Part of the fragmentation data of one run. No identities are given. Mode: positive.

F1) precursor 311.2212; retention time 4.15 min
107.0856 337
109.1014 650
119.0856 338
121.1010 237
123.0804 217
125.0961 349
133.1011 269
135.0804 205
137.0959 345
139.1115 592
145.1012 255
149.0956 287
151.1117 330
155.1066 451
177.1275 250
257.1892 289
275.2002 956
293.2106 999

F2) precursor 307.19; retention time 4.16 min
107.0857 235
109.0650 171
109.1013 172
119.0855 183
121.0648 368
125.0958 189
133.1014 169
135.0803 292
137.0957 217
145.1011 178
149.0961 193
159.0803 280
163.0751 227
191.1065 221
261.1844 241
271.1686 251
289.1791 744
307.1882 999

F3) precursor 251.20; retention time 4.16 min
107.0858 508
109.0648 258
109.1013 928
111.0808 267
119.0855 405
121.1013 554
123.1168 358
125.0962 324
131.0855 281
133.1012 555
135.1167 568
147.1166 548
159.1167 267
161.1325 380
193.1583 282
215.1788 351
233.1894 473
251.2001 999

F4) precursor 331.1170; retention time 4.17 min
105.0337 144
121.0285 277
149.0595 819
165.0544 999

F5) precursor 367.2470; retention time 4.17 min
105.0701 184
107.0494 229
107.0857 303
109.1014 151
119.0856 200
125.0961 164
131.0855 130
133.1010 221
137.0959 186
147.1165 200
149.0959 409
159.1164 115
163.1114 196
173.1319 139
175.1116 151
191.1428 177
257.1893 128
275.2000 999

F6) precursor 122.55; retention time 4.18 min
100.0246 174
101.8937 133
105.0337 158
116.9665 999
117.9662 493

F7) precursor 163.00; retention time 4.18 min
105.0337 269
116.9663 263
139.9820 999

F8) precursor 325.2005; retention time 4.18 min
107.0858 499
109.0650 400
109.1013 575
119.0856 393
121.1012 358
123.0803 454
125.0961 461
137.0960 440
145.1012 340
155.1065 315
163.1115 396
191.1062 629
209.1168 562
261.1843 487
271.1701 309
289.1791 999
307.1895 469
325.1978 593

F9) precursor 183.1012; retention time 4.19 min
105.0337 41
109.1014 87
113.9638 248
119.0855 59
123.0805 127
125.0597 147
131.9741 53
137.0959 121
141.9585 81
147.0799 45
155.1064 34
159.9689 45
165.0908 999
183.1014 628

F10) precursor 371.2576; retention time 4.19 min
107.0857 53
109.1015 49
119.0857 38
121.1013 41
145.1009 53
157.1009 38
159.1165 56
197.1326 39
211.1484 53
229.1588 42
245.1529 46
259.1693 60
283.2056 49
285.0089 60
317.2135 55
335.2369 161
353.2470 448
371.2575 999

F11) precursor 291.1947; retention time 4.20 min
105.0702 274
107.0857 332
109.0650 210
117.0700 341
119.0856 687
125.0960 421
129.0698 201
131.0854 483
133.1012 218
135.0804 321
143.0854 250
145.1010 591
147.0803 857
157.1008 242
159.1167 262
161.0959 225
273.1844 999
291.1941 455

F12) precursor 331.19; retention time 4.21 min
105.0337 177
121.0284 185
149.0595 958
165.0544 999
331.1875 31

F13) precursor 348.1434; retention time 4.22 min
105.0336 103
121.0284 100
149.0595 984
165.0544 999
173.1171 40

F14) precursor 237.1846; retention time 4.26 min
105.0703 158
107.0858 255
109.0650 231
109.1015 175
119.0856 110
121.1012 148
123.1169 138
125.0962 141
127.1117 664
133.1011 379
143.1067 105
145.1008 242
151.1116 999
155.1063 192
159.1165 97
179.1062 87
201.1638 106
237.1845 123

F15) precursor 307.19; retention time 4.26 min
107.0494 69
107.0858 130
109.1014 128
125.0960 98
135.0802 132
137.0959 70
149.0595 77
149.0958 74
163.0751 407
163.1113 103
171.1017 98
191.1064 161
205.1220 999
243.1741 109
261.1844 124
271.1688 84
289.1792 584
307.1876 254

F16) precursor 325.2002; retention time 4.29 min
107.0858 305
109.1013 231
119.0857 185
123.0804 343
125.0960 302
137.0959 999
149.0959 210
151.1115 190
153.0908 206
163.0752 268
165.0906 232
191.1063 430
205.1220 505
209.1168 352
261.1842 385
271.1684 261
289.1793 984
307.1899 394

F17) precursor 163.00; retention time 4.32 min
105.0337 644
116.9663 213
139.9819 999

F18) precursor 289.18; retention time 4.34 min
107.0492 54
107.0854 57
109.1014 63
119.0856 98
121.0648 53
125.0962 82
135.0804 90
147.0801 70
159.0802 340
161.0957 58
177.0910 62
191.1063 128
215.1423 63
233.1529 126
243.1737 78
261.1849 50
271.1687 206
289.1793 999

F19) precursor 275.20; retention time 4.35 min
105.0701 240
107.0857 130
109.1012 90
119.0854 238
121.1011 86
131.0853 143
133.1011 265
145.1007 192
147.1167 294
149.0959 172
157.1011 93
159.1168 170
161.1324 115
163.1112 88
189.1271 77
239.1786 73
257.1895 193
275.2001 999

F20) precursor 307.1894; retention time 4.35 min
107.0494 133
107.0857 197
109.1015 164
119.0856 132
125.0960 262
135.0803 281
153.0909 125
159.0802 439
163.0751 195
177.0910 139
191.1063 358
215.1425 130
233.1530 183
243.1741 177
261.1844 148
271.1688 291
289.1792 999
307.1874 273

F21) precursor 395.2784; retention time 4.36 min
107.0857 315
109.0651 188
109.1015 238
121.1013 208
123.0805 214
125.0961 999
127.1118 326
133.1011 222
147.1166 237
149.0961 211
155.1063 273
163.1116 202
165.1268 260
189.1274 305
191.1430 212
193.1587 206
209.1167 175
221.1537 189

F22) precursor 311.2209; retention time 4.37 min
107.0857 356
109.1013 664
119.0856 255
121.1011 368
125.0960 484
127.1117 702
133.1009 301
135.1167 232
139.1115 271
149.0960 320
155.1064 411
163.1114 358
165.1271 371
209.1168 999
237.1116 685
275.1998 973
293.2101 947
311.2187 248

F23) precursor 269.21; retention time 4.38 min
107.0857 825
109.1014 700
119.0855 237
121.1012 999
123.1168 440
125.0960 589
131.0853 376
133.1010 365
135.1167 841
137.0963 296
149.1323 684
153.0907 247
159.1168 488
165.1271 405
205.1944 381
215.1796 352
233.1897 386
251.2013 387

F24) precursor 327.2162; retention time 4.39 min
107.0858 202
109.1012 256
111.0806 469
119.0857 248
121.1011 283
125.0960 218
133.1010 246
137.0958 303
153.0906 190
155.1064 234
165.0910 190
179.1066 185
193.1222 266
227.1789 262
245.1892 478
263.2001 537
273.1844 540
291.1948 999

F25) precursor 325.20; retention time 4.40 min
107.0857 848
109.1013 853
119.0855 701
121.1013 569
123.0803 723
125.0959 730
135.0806 458
135.1164 456
137.0960 728
145.1010 621
151.0751 679
163.1114 462
165.0908 678
233.1540 607
261.1844 766
279.1947 764
289.1795 833
307.1906 999

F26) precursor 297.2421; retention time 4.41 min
107.0858 583
109.1014 999
113.0962 586
121.1012 561
123.1169 407
125.0960 453
133.1011 348
135.1167 731
137.1322 268
147.1167 239
149.1322 399
153.1271 339
161.1325 190
173.1323 192
237.0906 200
243.2105 296
261.2211 484
279.2311 702

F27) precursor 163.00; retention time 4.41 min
105.0337 592
116.9663 251
139.9819 999

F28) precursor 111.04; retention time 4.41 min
111.0442 395
111.0806 999
111.0918 164

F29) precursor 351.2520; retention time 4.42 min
105.0701 642
107.0858 999
109.1014 858
119.0856 678
121.1012 619
125.0961 456
133.1011 691
135.1167 605
147.1166 611
149.1322 464
151.1115 443
161.1322 754
175.1479 412
195.0988 383
241.1944 283
259.2051 666
277.2156 974
351.2518 478

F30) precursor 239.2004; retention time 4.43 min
105.0337 251
105.0701 86
107.0856 72
109.1014 411
111.1170 85
119.0857 147
121.1012 158
123.0804 114
123.1168 200
133.1010 182
137.0960 125
137.1324 98
147.1165 146
163.0751 182
193.1953 80
203.1792 265
211.2053 999
221.1893 114

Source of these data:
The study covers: Homo sapiens, Felis catus
Mass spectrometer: qExactive
Extract: 70% methanol swab extract
Method: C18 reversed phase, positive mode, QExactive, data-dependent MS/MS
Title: Fermentation Festival Samples GNPS
Tags: Fermentation
Repository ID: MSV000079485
